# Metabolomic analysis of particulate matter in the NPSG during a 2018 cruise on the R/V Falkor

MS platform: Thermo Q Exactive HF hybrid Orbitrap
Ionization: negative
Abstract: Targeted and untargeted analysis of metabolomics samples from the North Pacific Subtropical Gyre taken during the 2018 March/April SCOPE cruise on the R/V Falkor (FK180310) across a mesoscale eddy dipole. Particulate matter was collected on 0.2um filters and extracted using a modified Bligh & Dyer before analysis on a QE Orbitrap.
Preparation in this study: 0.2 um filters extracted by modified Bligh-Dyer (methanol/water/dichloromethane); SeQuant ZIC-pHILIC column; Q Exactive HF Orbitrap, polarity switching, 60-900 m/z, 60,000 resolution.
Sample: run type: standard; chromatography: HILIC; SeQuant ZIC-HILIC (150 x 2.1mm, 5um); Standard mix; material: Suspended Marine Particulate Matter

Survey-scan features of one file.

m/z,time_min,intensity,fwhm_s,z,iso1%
89.013,18.11,1.7e5,22,-,-
61.004,18.11,1.6e5,9,-,-
108.038,18.11,1.1e5,31,-,-
193.973,18.14,1.6e5,11,-,-
227.327,18.16,1.8e5,14,-,-
207.953,18.16,1.1e5,12,-,-
96.969,18.16,1.1e5,37,-,-
134.984,18.16,8.6e4,7,-,-
66.009,18.17,4.4e5,17,-,-
161.046,18.17,2.1e5,8,-,-
203.093,18.17,9.9e4,12,-,-
78.918,18.17,9.4e4,10,-,-
107.024,18.19,3.7e5,17,-,-
111.055,18.19,3.3e5,16,-,-
149.046,18.19,2.8e5,5,-,-
205.072,18.19,1.3e5,19,-,-
123.019,18.19,1.1e5,5,-,-
184.062,18.19,1.1e5,6,-,-
120.019,18.19,1.0e5,5,-,-
178.061,18.19,9.3e4,5,-,-
165.077,18.19,9.1e4,22,-,-
95.979,18.21,1.0e5,12,-,-
101.060,18.24,2.0e5,14,-,-
129.055,18.24,1.5e5,76,-,-
138.030,18.24,1.3e5,14,-,-
139.050,18.24,1.1e5,18,-,-
161.082,18.24,1.0e5,5,-,-
93.008,18.25,2.5e5,15,-,-
116.024,18.25,1.8e5,5,-,-
152.046,18.25,1.4e5,16,-,-
134.071,18.25,1.2e5,24,-,-
61.009,18.27,1.3e5,13,-,-
60.974,18.28,2.0e5,16,-,-
84.008,18.30,1.2e5,21,-,-
98.035,18.30,1.0e5,15,-,-
119.060,18.30,6.3e4,7,-,-
96.056,18.31,1.6e5,34,-,-
127.050,18.31,1.2e5,29,-,-
89.013,18.31,7.6e4,10,-,-
61.036,18.33,1.9e5,21,-,-
249.970,18.33,9.2e4,5,-,-
203.093,18.33,7.8e4,7,-,-
227.325,18.34,1.7e5,15,-,-
80.916,18.34,1.4e5,27,-,-
94.029,18.36,1.3e5,19,-,-
207.953,18.36,1.3e5,17,-,-
178.061,18.37,9.4e4,7,-,-
89.023,18.37,9.1e4,41,-,-
117.003,18.37,8.9e4,8,-,-
133.059,18.39,1.0e5,11,-,-
61.027,18.40,2.0e5,9,-,-
110.024,18.40,8.5e4,14,-,-
61.010,18.42,1.2e5,16,-,-
78.918,18.43,1.2e5,15,-,-
94.963,18.45,1.2e5,15,-,-
117.019,18.45,6.9e4,7,-,-
174.940,18.46,1.8e5,45,-,-
157.997,18.46,7.2e4,8,-,-
61.002,18.48,5.0e5,6,-,-
134.984,18.49,1.1e5,27,-,-
99.044,18.51,1.0e5,17,-,-
61.027,18.53,2.6e5,19,-,-
157.000,18.53,1.0e5,7,-,-
87.019,18.54,7.7e4,11,-,-
95.024,18.56,5.1e5,14,-,-
65.997,18.56,5.0e5,13,-,-
175.062,18.56,4.4e5,26,-,-
108.019,18.56,3.7e5,6,-,-
97.040,18.56,3.6e5,25,-,-
149.046,18.56,3.5e5,5,-,-
177.078,18.56,3.2e5,5,-,-
133.040,18.56,2.3e5,15,-,-
96.008,18.56,2.1e5,26,-,-
202.073,18.56,2.1e5,6,-,-
201.078,18.56,2.1e5,15,-,-
138.030,18.56,2.1e5,11,-,-
140.046,18.56,2.1e5,7,-,-
113.034,18.56,2.1e5,19,-,-
69.008,18.56,2.0e5,13,-,-
135.030,18.56,1.9e5,8,-,-
134.071,18.56,1.8e5,34,-,-
67.029,18.56,1.7e5,5,-,-
133.059,18.56,1.1e5,12,-,-
127.050,18.56,1.0e5,5,-,-
227.324,18.57,1.5e5,9,-,-
80.916,18.57,1.4e5,8,-,-
61.998,18.59,1.7e5,9,-,-
84.008,18.60,1.2e5,18,-,-
116.927,18.60,1.2e5,48,-,-
137.940,18.62,1.4e5,40,-,-
158.007,18.63,9.9e4,15,-,-
191.093,18.65,1.4e5,14,-,-
89.023,18.65,8.5e4,5,-,-
120.019,18.66,1.5e5,25,-,-
61.009,18.66,1.4e5,16,-,-
130.040,18.68,5.0e5,15,-,-
162.066,18.68,3.6e5,19,-,-
93.008,18.68,3.1e5,15,-,-
90.009,18.68,2.8e5,14,-,-
187.062,18.68,2.7e5,16,-,-
146.071,18.68,2.2e5,15,-,-
227.325,18.68,2.2e5,46,-,-
173.082,18.68,2.0e5,15,-,-
150.030,18.68,1.8e5,6,-,-
190.073,18.68,1.7e5,51,-,-
123.019,18.68,1.6e5,36,-,-
60.974,18.68,1.5e5,31,-,-
228.089,18.68,1.4e5,5,-,-
178.062,18.68,1.3e5,24,-,-
188.057,18.68,1.2e5,5,-,-
183.067,18.68,1.0e5,11,-,-
161.082,18.68,9.3e4,5,-,-
101.034,18.69,8.9e4,29,-,-
60.974,18.71,1.5e5,13,-,-
128.034,18.71,7.5e4,8,-,-
119.024,18.72,2.1e5,23,-,-
191.057,18.72,1.0e5,20,-,-
61.027,18.74,3.0e5,22,-,-
172.062,18.74,1.8e5,19,-,-
108.056,18.74,1.4e5,40,-,-
78.918,18.74,1.2e5,6,-,-
61.037,18.75,1.3e5,8,-,-
101.023,18.75,1.3e5,25,-,-
199.170,18.75,1.1e5,54,-,-
157.015,18.77,1.3e5,131,-,-
213.073,18.78,1.2e5,146,-,-
87.019,18.80,1.2e5,5,-,-
61.002,18.81,3.6e5,21,-,-
158.007,18.81,9.9e4,14,-,-
108.039,18.81,9.0e4,13,-,-
76.997,18.83,9.5e4,6,-,-
107.933,18.84,1.1e5,7,-,-
61.005,18.86,1.7e5,9,-,-
60.979,18.86,1.6e5,18,-,-
207.953,18.86,1.2e5,27,-,-
135.055,18.87,1.6e5,25,-,-
208.949,18.87,1.4e5,45,-,-
94.004,18.87,1.3e5,7,-,-
151.050,18.87,1.2e5,8,-,-
119.060,18.87,9.5e4,5,-,-
108.019,18.89,3.2e5,10,-,-
60.957,18.89,2.2e5,14,-,-
69.008,18.89,1.8e5,7,-,-
190.073,18.89,1.4e5,8,-,-
165.077,18.89,1.1e5,11,-,-
152.046,18.91,1.8e5,30,-,-
133.040,18.91,1.6e5,7,-,-
96.959,18.92,1.5e5,27,-,-
96.969,18.94,7.6e4,10,-,-
60.974,18.95,1.5e5,22,-,-
61.009,18.95,1.5e5,41,-,-
61.036,19.00,1.6e5,6,-,-
95.979,19.00,1.1e5,15,-,-
226.054,19.00,9.2e4,10,-,-
84.008,19.03,1.1e5,8,-,-
146.035,19.04,1.8e5,7,-,-
140.046,19.04,1.8e5,17,-,-
172.062,19.04,1.6e5,15,-,-
216.089,19.04,1.4e5,15,-,-
203.093,19.04,1.1e5,7,-,-
123.055,19.06,4.0e5,8,-,-
159.067,19.06,3.8e5,4,-,-
157.051,19.06,3.7e5,4,-,-
121.040,19.06,3.5e5,5,-,-
107.043,19.06,3.3e5,5,-,-
133.051,19.06,3.2e5,7,-,-
93.008,19.06,2.8e5,5,-,-
186.078,19.06,2.8e5,8,-,-
119.024,19.06,2.2e5,5,-,-
161.046,19.06,2.2e5,4,-,-
164.046,19.06,1.9e5,7,-,-
69.008,19.06,1.7e5,9,-,-
116.024,19.06,1.7e5,11,-,-
96.008,19.06,1.4e5,7,-,-
129.091,19.06,1.2e5,5,-,-
139.050,19.06,1.1e5,5,-,-
108.056,19.06,1.1e5,6,-,-
76.997,19.06,9.4e4,6,-,-
101.034,19.06,8.9e4,6,-,-
119.060,19.06,7.8e4,6,-,-
123.019,19.07,1.1e5,9,-,-
133.059,19.07,9.4e4,8,-,-
263.912,19.09,8.6e4,9,-,-
61.017,19.10,4.9e5,10,-,-
60.869,19.10,4.5e5,5,-,-
61.017,19.12,3.2e5,17,-,-
61.027,19.18,2.8e5,40,-,-
108.019,19.19,4.8e5,5,-,-
86.024,19.19,4.5e5,6,-,-
110.035,19.19,4.1e5,5,-,-
137.035,19.19,3.2e5,5,-,-
133.040,19.19,2.2e5,11,-,-
113.034,19.19,2.1e5,4,-,-
146.035,19.19,1.9e5,5,-,-
178.062,19.19,1.7e5,4,-,-
216.089,19.19,1.7e5,4,-,-
161.082,19.19,1.5e5,5,-,-
61.004,19.19,1.4e5,13,-,-
89.013,19.19,1.3e5,18,-,-
110.043,19.19,1.3e5,9,-,-
